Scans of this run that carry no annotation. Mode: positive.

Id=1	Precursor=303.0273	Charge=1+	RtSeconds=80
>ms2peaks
peak_mz: 162.994, h: 3
peak_mz: 172.979, h: 4
peak_mz: 190.004, h: 4
peak_mz: 190.988, h: 38
peak_mz: 200.973, h: 14
peak_mz: 218.959, h: 4
peak_mz: 218.983, h: 100
peak_mz: 219.008, h: 3
peak_mz: 233.010, h: 40
peak_mz: 261.005, h: 4

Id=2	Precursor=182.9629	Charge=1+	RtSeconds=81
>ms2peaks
peak_mz: 105.003, h: 4
peak_mz: 116.988, h: 6
peak_mz: 117.946, h: 5
peak_mz: 134.998, h: 73
peak_mz: 144.983, h: 7
peak_mz: 153.009, h: 46
peak_mz: 162.993, h: 100

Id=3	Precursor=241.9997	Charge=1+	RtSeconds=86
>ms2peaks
peak_mz: 134.999, h: 12
peak_mz: 153.009, h: 11
peak_mz: 162.993, h: 28
peak_mz: 172.978, h: 2
peak_mz: 190.989, h: 100
peak_mz: 200.973, h: 3
peak_mz: 218.983, h: 93
peak_mz: 231.970, h: 2

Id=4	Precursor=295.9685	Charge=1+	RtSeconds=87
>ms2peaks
peak_mz: 147.941, h: 4
peak_mz: 165.952, h: 18
peak_mz: 175.936, h: 29
peak_mz: 183.962, h: 3
peak_mz: 193.947, h: 98
peak_mz: 203.931, h: 38
peak_mz: 221.941, h: 100
peak_mz: 231.926, h: 26
peak_mz: 249.936, h: 48

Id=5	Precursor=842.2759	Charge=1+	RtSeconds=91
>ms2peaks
peak_mz: 85.028, h: 4
peak_mz: 126.055, h: 3
peak_mz: 127.039, h: 4
peak_mz: 144.065, h: 9
peak_mz: 145.049, h: 4
peak_mz: 162.076, h: 100
peak_mz: 204.087, h: 5
peak_mz: 225.850, h: 2
peak_mz: 240.090, h: 4
peak_mz: 265.227, h: 2
peak_mz: 280.746, h: 3
peak_mz: 288.109, h: 9
peak_mz: 306.120, h: 14
peak_mz: 324.130, h: 17
peak_mz: 404.462, h: 3
peak_mz: 444.735, h: 3
peak_mz: 453.431, h: 3
peak_mz: 534.194, h: 3
peak_mz: 838.523, h: 3

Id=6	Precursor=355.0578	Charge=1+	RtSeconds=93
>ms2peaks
peak_mz: 159.050, h: 35
peak_mz: 177.061, h: 19
peak_mz: 219.083, h: 100
peak_mz: 330.272, h: 3

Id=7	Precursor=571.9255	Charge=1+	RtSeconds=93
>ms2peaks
peak_mz: 200.041, h: 11
peak_mz: 216.015, h: 100
peak_mz: 231.989, h: 18
peak_mz: 237.998, h: 3
peak_mz: 253.971, h: 6
peak_mz: 256.007, h: 4
peak_mz: 305.984, h: 6

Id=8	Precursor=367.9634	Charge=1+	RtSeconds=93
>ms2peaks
peak_mz: 86.037, h: 5
peak_mz: 87.967, h: 4
peak_mz: 180.189, h: 5
peak_mz: 200.041, h: 13
peak_mz: 216.014, h: 100
peak_mz: 231.988, h: 45
peak_mz: 246.110, h: 5

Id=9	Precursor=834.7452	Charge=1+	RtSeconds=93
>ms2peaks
peak_mz: 95.903, h: 3
peak_mz: 106.950, h: 4
peak_mz: 122.924, h: 100
peak_mz: 174.938, h: 11
peak_mz: 190.912, h: 52
peak_mz: 206.886, h: 19
peak_mz: 207.051, h: 4
peak_mz: 226.950, h: 3
peak_mz: 228.267, h: 2
peak_mz: 242.925, h: 40
peak_mz: 258.899, h: 79
peak_mz: 258.931, h: 3
peak_mz: 274.873, h: 37
peak_mz: 378.197, h: 3

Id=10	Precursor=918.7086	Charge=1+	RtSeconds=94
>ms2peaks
peak_mz: 122.924, h: 86
peak_mz: 174.938, h: 5
peak_mz: 190.912, h: 45
peak_mz: 206.886, h: 21
peak_mz: 213.962, h: 3
peak_mz: 235.057, h: 6
peak_mz: 242.925, h: 28
peak_mz: 258.899, h: 100
peak_mz: 274.873, h: 61
peak_mz: 290.848, h: 3
peak_mz: 321.958, h: 4
peak_mz: 326.885, h: 3
peak_mz: 384.077, h: 3
peak_mz: 429.728, h: 3

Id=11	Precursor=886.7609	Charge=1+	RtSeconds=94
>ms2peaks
peak_mz: 115.986, h: 5
peak_mz: 122.924, h: 69
peak_mz: 124.922, h: 7
peak_mz: 130.990, h: 5
peak_mz: 174.938, h: 16
peak_mz: 190.912, h: 28
peak_mz: 206.886, h: 11
peak_mz: 226.951, h: 12
peak_mz: 235.056, h: 5
peak_mz: 242.925, h: 72
peak_mz: 258.900, h: 100
peak_mz: 274.874, h: 25
peak_mz: 276.870, h: 9
peak_mz: 817.501, h: 6

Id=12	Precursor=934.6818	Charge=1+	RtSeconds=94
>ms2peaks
peak_mz: 110.097, h: 4
peak_mz: 112.923, h: 3
peak_mz: 122.924, h: 100
peak_mz: 174.938, h: 5
peak_mz: 190.912, h: 55
peak_mz: 206.886, h: 44
peak_mz: 231.780, h: 3
peak_mz: 242.925, h: 18
peak_mz: 258.899, h: 90
peak_mz: 258.931, h: 4
peak_mz: 264.130, h: 4
peak_mz: 274.873, h: 95
peak_mz: 290.847, h: 7
peak_mz: 342.861, h: 6
peak_mz: 410.849, h: 4
peak_mz: 576.489, h: 3

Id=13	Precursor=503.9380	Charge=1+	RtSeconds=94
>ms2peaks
peak_mz: 156.132, h: 5
peak_mz: 166.832, h: 5
peak_mz: 200.041, h: 10
peak_mz: 216.014, h: 100
peak_mz: 231.988, h: 27
peak_mz: 253.969, h: 6
peak_mz: 464.387, h: 6

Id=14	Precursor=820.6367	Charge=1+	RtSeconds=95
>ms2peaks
peak_mz: 122.924, h: 8
peak_mz: 124.922, h: 2
peak_mz: 196.868, h: 9
peak_mz: 212.842, h: 100
peak_mz: 231.985, h: 2
peak_mz: 264.856, h: 22
peak_mz: 280.794, h: 3
peak_mz: 280.830, h: 67
peak_mz: 296.768, h: 3
peak_mz: 296.803, h: 22
peak_mz: 332.844, h: 10
peak_mz: 348.817, h: 35
peak_mz: 364.791, h: 22
peak_mz: 506.729, h: 3

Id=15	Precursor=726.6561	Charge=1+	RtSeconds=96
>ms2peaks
peak_mz: 122.924, h: 10
peak_mz: 176.940, h: 3
peak_mz: 196.869, h: 4
peak_mz: 212.842, h: 12
peak_mz: 233.030, h: 3
peak_mz: 235.056, h: 7
peak_mz: 251.034, h: 4
peak_mz: 280.829, h: 5
peak_mz: 326.180, h: 3
peak_mz: 332.842, h: 4
peak_mz: 338.799, h: 44
peak_mz: 348.815, h: 6
peak_mz: 354.773, h: 100
peak_mz: 370.747, h: 29
peak_mz: 388.714, h: 3
peak_mz: 406.788, h: 5
peak_mz: 422.761, h: 11
peak_mz: 438.737, h: 8
peak_mz: 454.707, h: 3

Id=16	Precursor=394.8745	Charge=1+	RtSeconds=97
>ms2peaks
peak_mz: 106.950, h: 9
peak_mz: 122.924, h: 100
peak_mz: 163.641, h: 6
peak_mz: 173.498, h: 31
peak_mz: 173.517, h: 45
peak_mz: 236.694, h: 5
peak_mz: 252.537, h: 5
peak_mz: 317.977, h: 5

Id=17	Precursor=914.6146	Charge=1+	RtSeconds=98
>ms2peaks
peak_mz: 87.025, h: 2
peak_mz: 110.144, h: 2
peak_mz: 122.924, h: 83
peak_mz: 190.912, h: 35
peak_mz: 206.886, h: 100
peak_mz: 258.900, h: 12
peak_mz: 274.874, h: 86
peak_mz: 290.848, h: 36
peak_mz: 442.799, h: 3
peak_mz: 521.285, h: 2
peak_mz: 531.477, h: 3
peak_mz: 633.042, h: 2
peak_mz: 691.816, h: 2
peak_mz: 728.572, h: 2
peak_mz: 775.268, h: 3

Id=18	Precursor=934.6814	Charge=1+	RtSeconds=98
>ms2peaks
peak_mz: 122.924, h: 14
peak_mz: 190.911, h: 5
peak_mz: 192.999, h: 19
peak_mz: 206.886, h: 11
peak_mz: 208.883, h: 5
peak_mz: 208.972, h: 100
peak_mz: 209.975, h: 3
peak_mz: 210.971, h: 15
peak_mz: 230.954, h: 4
peak_mz: 246.929, h: 3
peak_mz: 258.900, h: 3
peak_mz: 274.874, h: 12
peak_mz: 276.873, h: 3
peak_mz: 276.961, h: 4
peak_mz: 290.849, h: 3
peak_mz: 292.935, h: 14
peak_mz: 294.932, h: 4
peak_mz: 298.940, h: 3
peak_mz: 314.917, h: 6
peak_mz: 316.917, h: 3
peak_mz: 360.921, h: 3
peak_mz: 363.009, h: 8
peak_mz: 378.983, h: 6
peak_mz: 384.991, h: 6
peak_mz: 398.878, h: 3
peak_mz: 400.964, h: 7
peak_mz: 570.652, h: 3
peak_mz: 868.435, h: 2

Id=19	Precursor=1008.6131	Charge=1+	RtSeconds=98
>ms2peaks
peak_mz: 122.924, h: 12
peak_mz: 192.998, h: 24
peak_mz: 206.886, h: 10
peak_mz: 208.972, h: 100
peak_mz: 210.970, h: 17
peak_mz: 290.847, h: 6
peak_mz: 292.934, h: 6
peak_mz: 313.790, h: 6
peak_mz: 314.917, h: 7
peak_mz: 327.285, h: 6
peak_mz: 328.839, h: 5
peak_mz: 363.009, h: 6
peak_mz: 366.878, h: 6
peak_mz: 384.989, h: 7
peak_mz: 710.466, h: 5

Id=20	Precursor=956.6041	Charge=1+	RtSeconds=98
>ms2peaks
peak_mz: 107.958, h: 5
peak_mz: 112.069, h: 5
peak_mz: 122.924, h: 6
peak_mz: 136.050, h: 5
peak_mz: 149.939, h: 5
peak_mz: 192.998, h: 41
peak_mz: 208.972, h: 100
peak_mz: 209.975, h: 9
peak_mz: 210.971, h: 15
peak_mz: 292.931, h: 5
peak_mz: 322.022, h: 6
peak_mz: 347.033, h: 6
peak_mz: 363.010, h: 8
peak_mz: 384.991, h: 12
peak_mz: 400.967, h: 9

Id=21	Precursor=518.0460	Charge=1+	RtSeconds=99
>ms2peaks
peak_mz: 113.009, h: 3
peak_mz: 159.998, h: 3
peak_mz: 177.025, h: 57
peak_mz: 192.999, h: 100
peak_mz: 193.019, h: 5
peak_mz: 194.002, h: 7
peak_mz: 194.997, h: 77
peak_mz: 196.869, h: 5
peak_mz: 208.973, h: 11
peak_mz: 210.971, h: 50
peak_mz: 349.035, h: 4
peak_mz: 371.879, h: 3
peak_mz: 378.047, h: 3

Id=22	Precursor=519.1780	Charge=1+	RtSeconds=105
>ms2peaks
peak_mz: 85.104, h: 5
peak_mz: 117.029, h: 44
peak_mz: 133.060, h: 5
peak_mz: 134.056, h: 100
peak_mz: 177.062, h: 81

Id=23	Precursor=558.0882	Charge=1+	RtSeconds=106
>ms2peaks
peak_mz: 173.960, h: 9
peak_mz: 196.004, h: 4
peak_mz: 199.977, h: 6
peak_mz: 215.971, h: 11
peak_mz: 227.972, h: 13
peak_mz: 233.982, h: 12
peak_mz: 275.993, h: 100
peak_mz: 277.000, h: 11
peak_mz: 306.004, h: 10
peak_mz: 387.023, h: 4
peak_mz: 459.343, h: 5

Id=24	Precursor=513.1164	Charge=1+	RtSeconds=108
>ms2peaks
peak_mz: 104.107, h: 15
peak_mz: 136.061, h: 5
peak_mz: 169.187, h: 5
peak_mz: 184.063, h: 100

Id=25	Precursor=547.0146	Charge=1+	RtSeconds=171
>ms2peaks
peak_mz: 104.939, h: 4
peak_mz: 141.071, h: 5
peak_mz: 144.124, h: 4
peak_mz: 173.002, h: 6
peak_mz: 191.011, h: 7
peak_mz: 204.154, h: 4
peak_mz: 216.992, h: 24
peak_mz: 235.003, h: 25
peak_mz: 239.013, h: 20
peak_mz: 257.023, h: 12
peak_mz: 261.962, h: 5
peak_mz: 264.992, h: 11
peak_mz: 267.008, h: 23
peak_mz: 283.003, h: 39
peak_mz: 285.023, h: 8
peak_mz: 286.177, h: 4
peak_mz: 292.987, h: 12
peak_mz: 301.013, h: 15
peak_mz: 310.998, h: 89
peak_mz: 329.009, h: 41
peak_mz: 336.978, h: 47
peak_mz: 354.988, h: 85
peak_mz: 372.998, h: 100

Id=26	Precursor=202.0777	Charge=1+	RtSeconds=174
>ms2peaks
peak_mz: 130.065, h: 85
peak_mz: 131.060, h: 2
peak_mz: 157.076, h: 100
peak_mz: 185.071, h: 6

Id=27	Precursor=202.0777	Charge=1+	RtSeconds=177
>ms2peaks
peak_mz: 111.770, h: 3
peak_mz: 125.300, h: 3
peak_mz: 130.065, h: 89
peak_mz: 135.253, h: 3
peak_mz: 136.868, h: 3
peak_mz: 157.076, h: 100
peak_mz: 173.515, h: 10

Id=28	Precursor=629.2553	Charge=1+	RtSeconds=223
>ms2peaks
peak_mz: 129.531, h: 4
peak_mz: 135.640, h: 5
peak_mz: 137.572, h: 4
peak_mz: 146.059, h: 9
peak_mz: 173.475, h: 4
peak_mz: 173.503, h: 28
peak_mz: 173.528, h: 9
peak_mz: 188.070, h: 100
peak_mz: 198.491, h: 5
peak_mz: 204.568, h: 4
peak_mz: 205.096, h: 10

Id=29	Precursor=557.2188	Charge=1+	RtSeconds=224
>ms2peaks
peak_mz: 87.055, h: 11
peak_mz: 88.441, h: 5
peak_mz: 121.792, h: 5
peak_mz: 126.747, h: 5
peak_mz: 133.060, h: 100
peak_mz: 173.510, h: 57
peak_mz: 206.173, h: 5
peak_mz: 312.574, h: 6

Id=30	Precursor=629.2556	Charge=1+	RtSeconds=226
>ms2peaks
peak_mz: 141.853, h: 2
peak_mz: 146.060, h: 7
peak_mz: 183.863, h: 2
peak_mz: 188.070, h: 100
peak_mz: 205.097, h: 10

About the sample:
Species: Sorghum bicolor
Acquired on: Orbitrap Fusion
This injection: strain: accession PI29; method: HSS T3 reversed-phase LC, positive ESI, Orbitrap Fusion; material: root
Study: Sorghum Root Metabolomics
Tags: Sorghum, root, plant
Repository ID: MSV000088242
